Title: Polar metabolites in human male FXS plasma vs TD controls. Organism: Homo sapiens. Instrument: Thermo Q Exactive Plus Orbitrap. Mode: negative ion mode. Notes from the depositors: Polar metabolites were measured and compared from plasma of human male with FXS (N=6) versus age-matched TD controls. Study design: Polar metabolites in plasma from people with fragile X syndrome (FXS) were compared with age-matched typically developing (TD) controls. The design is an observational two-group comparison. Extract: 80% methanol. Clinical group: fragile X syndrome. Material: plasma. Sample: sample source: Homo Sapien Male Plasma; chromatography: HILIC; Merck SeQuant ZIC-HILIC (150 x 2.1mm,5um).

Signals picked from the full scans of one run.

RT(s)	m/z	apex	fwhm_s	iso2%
335	173.046	5.5e5	33	-
335	202.073	5.4e5	31	-
335	116.024	5.0e5	6	-
335	119.024	4.7e5	13	-
335	213.089	4.5e5	33	-
335	190.073	4.3e5	41	-
335	164.046	4.0e5	11	-
335	158.046	4.0e5	27	-
335	185.082	3.8e5	13	-
335	96.055	3.5e5	13	-
335	161.082	3.5e5	13	-
335	196.062	3.4e5	13	-
335	120.019	3.3e5	13	-
335	279.060	3.2e5	10	-
335	119.060	3.1e5	44	-
335	188.057	3.1e5	13	-
335	89.013	3.1e5	44	-
335	228.089	2.9e5	4	-
335	203.093	2.8e5	37	-
335	132.019	2.7e5	11	-
335	147.030	2.7e5	24	-
335	169.051	2.6e5	13	-
335	150.016	2.5e5	13	-
335	205.072	2.4e5	11	-
335	191.093	2.2e5	26	-
335	142.040	2.1e5	7	-
335	158.035	2.1e5	13	-
335	182.046	2.0e5	6	-
335	243.100	2.0e5	4	-
335	229.084	1.9e5	4	-
335	104.024	1.9e5	10	-
335	154.061	1.8e5	89	-
335	230.104	1.8e5	10	-
335	170.046	1.8e5	14	-
335	185.046	1.7e5	33	-
335	255.100	1.7e5	11	-
335	158.054	1.5e5	4	-
335	94.040	1.5e5	10	-
335	224.094	1.4e5	14	-
335	257.116	1.4e5	3	-
335	217.073	1.3e5	23	-
335	197.083	1.3e5	23	-
335	115.029	1.3e5	16	-
335	180.077	1.3e5	29	-
335	269.116	1.2e5	5	-
335	108.032	1.2e5	21	-
335	137.071	1.1e5	37	-
335	155.009	1.1e5	13	-
335	240.100	1.1e5	4	-
335	174.041	1.1e5	7	-
335	149.054	1.1e5	13	-
335	144.019	1.0e5	17	-
335	246.099	9.7e4	30	-
335	189.089	9.4e4	10	-
335	249.089	9.3e4	6	-
335	227.068	9.1e4	14	-
335	109.028	8.0e4	41	-
335	84.044	8.0e4	9	-
335	231.088	7.1e4	6	-
336	411.057	7.7e4	16	-
337	149.045	6.9e5	16	-
337	379.978	6.2e5	16	-
337	361.968	2.5e5	15	-
337	201.113	1.2e5	16	-
337	95.060	9.6e4	34	-
337	238.095	8.6e4	16	-
337	339.123	6.8e4	14	-
338	137.103	5.0e5	19	-
338	303.000	2.8e5	13	-
338	126.904	2.4e5	13	-
338	304.053	2.0e5	19	-
338	303.997	1.5e5	16	-
338	136.998	1.0e5	92	-
338	95.013	9.4e4	23	-
338	137.986	7.7e4	17	-
338	164.034	6.7e4	11	-
340	94.003	4.7e5	10	-
340	76.003	3.5e5	10	-
340	140.985	2.5e5	16	-
340	79.029	1.9e5	9	-
340	178.072	1.4e5	20	-
340	190.061	1.2e5	24	-
340	164.065	9.8e4	9	-
340	231.100	8.4e4	23	-
340	245.078	8.0e4	14	-
340	259.095	7.8e4	7	-
340	220.083	7.7e4	5	-
340	152.034	6.8e4	6	-
340	123.901	6.7e4	7	-
341	175.062	8.4e5	13	-
341	147.067	7.8e5	13	-
341	187.062	5.2e5	13	-
341	152.045	3.3e5	11	-
341	200.094	2.9e5	27	-
341	135.067	2.7e5	11	-
341	162.077	2.5e5	13	-
341	199.073	2.1e5	13	-
341	140.045	2.0e5	21	-
341	115.014	1.8e5	11	-
341	136.014	1.6e5	20	-
341	151.061	1.6e5	11	-
341	176.082	1.4e5	13	-
341	212.057	1.1e5	19	-
341	121.003	1.0e5	20	-
341	165.041	1.0e5	7	-
341	122.054	9.4e4	10	-
341	180.041	8.7e4	16	-
341	165.066	8.4e4	26	-
341	139.014	8.0e4	6	-
341	381.975	7.9e4	19	-
341	192.077	7.3e4	6	-
343	174.076	3.5e5	322	-
343	212.075	1.5e5	322	-
343	201.089	1.3e5	29	-
343	381.076	1.0e5	17	-
343	153.066	9.3e4	11	-
343	354.107	9.1e4	12	-
343	265.094	8.5e4	13	-
343	127.039	8.4e4	20	-
343	254.105	8.3e4	29	-
343	235.073	8.0e4	21	-
343	244.120	7.4e4	16	-
343	156.066	6.7e4	9	-
344	94.976	1.4e5	13	-
344	128.030	1.3e5	7	-
344	195.905	8.0e4	7	-
345	322.009	5.1e5	13	-
345	154.057	3.7e5	13	-
345	193.090	1.3e5	37	-
345	328.023	1.2e5	14	-
345	150.038	8.2e4	10	-
345	343.064	6.9e4	23	-
345	170.081	6.6e4	9	-
348	377.048	8.2e5	11	-
348	115.014	2.0e5	7	-
348	185.056	1.6e5	14	-
348	203.997	1.1e5	20	-
348	115.050	1.1e5	10	-
348	160.070	9.0e4	7	-
348	84.027	8.4e4	6	-
348	199.098	8.1e4	24	-
348	143.070	7.6e4	9	-
350	144.029	8.0e5	14	-
350	75.007	7.4e5	21	-
350	149.046	5.1e5	11	-
350	160.051	4.3e5	13	-
350	138.066	3.7e5	13	-
350	225.064	3.6e5	17	-
350	94.003	3.4e5	9	-
350	133.059	3.0e5	11	-
350	429.155	2.9e5	10	-
350	111.055	2.8e5	19	-
350	165.077	2.6e5	11	-
350	164.082	2.5e5	13	-
350	174.066	2.2e5	10	-
350	158.071	2.1e5	13	-
350	116.049	2.1e5	14	-
350	414.171	1.6e5	13	-
350	218.068	1.3e5	40	-
350	104.024	1.3e5	6	-
350	117.045	1.3e5	13	-
350	213.078	1.2e5	44	-
350	97.003	1.2e5	11	-
350	182.046	1.2e5	19	-
350	158.054	1.1e5	9	-
350	172.051	1.1e5	9	-
350	218.104	1.0e5	14	-
350	100.003	1.0e5	34	-
350	84.019	1.0e5	6	-
350	174.041	9.3e4	10	-
350	141.030	9.0e4	13	-
350	187.081	9.0e4	11	-
350	437.015	8.9e4	13	-
350	96.044	8.7e4	24	-
350	455.026	8.6e4	13	-
350	167.045	7.3e4	16	-
350	221.067	7.1e4	16	-
350	265.057	7.9e4	18	-
351	126.019	6.0e5	14	-
351	158.060	2.6e5	20	-
351	187.072	2.5e5	14	-
351	211.073	2.4e5	9	-
351	147.055	1.6e5	7	-
351	378.050	1.5e5	13	-
351	137.046	1.2e5	7	-
351	94.040	1.1e5	6	-
351	126.055	1.1e5	9	-
351	220.101	1.0e5	14	-
351	136.014	9.9e4	11	-
351	94.992	9.6e4	14	-
351	121.059	9.3e4	9	-
351	187.098	9.3e4	17	-
351	317.996	8.9e4	9	-
351	324.006	8.4e4	13	-
351	399.030	8.3e4	16	-
351	206.068	7.2e4	6	-
351	149.082	6.9e4	9	-
351	220.083	6.6e4	7	-
353	77.968	3.9e5	106	-
353	132.029	1.5e5	14	-
